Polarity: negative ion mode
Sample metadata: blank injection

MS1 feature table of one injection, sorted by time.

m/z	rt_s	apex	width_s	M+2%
273.088	353	1.1e5	95	-
83.012	355	9.3e4	44	-
145.085	357	1.3e5	250	-
296.032	357	7.7e4	16	-
154.946	359	8.9e4	26	-
357.047	359	7.6e4	24	-
231.999	359	7.5e4	20	-
124.960	359	6.8e4	26	-
249.999	361	1.0e5	30	-
390.047	361	9.5e4	62	-
112.050	361	9.0e4	69	-
302.015	361	8.6e4	38	-
276.015	361	7.1e4	16	-
136.021	361	6.6e4	12	-
105.018	363	1.4e5	172	-
238.107	363	1.3e5	147	-
251.051	363	1.1e5	100	-
142.014	363	9.1e4	14	-
121.039	363	8.8e4	57	-
114.935	365	1.2e5	74	-
173.044	365	9.2e4	48	-
248.031	365	8.2e4	16	-
76.968	365	7.3e4	26	-
136.008	367	1.5e5	12	-
153.029	367	1.3e5	77	-
278.042	367	1.3e5	60	-
95.024	367	9.8e4	16	-
189.023	367	9.4e4	76	-
232.046	367	9.1e4	18	-
122.006	367	8.2e4	34	-
291.026	367	8.2e4	77	-
172.096	367	7.5e4	30	-
156.011	367	7.1e4	14	-
311.042	367	6.8e4	16	-
174.980	369	9.7e4	58	-
257.238	369	9.7e4	92	-
131.034	371	1.4e5	32	-
162.996	371	1.1e5	16	-
178.014	371	1.1e5	66	-
163.060	371	1.0e5	98	-
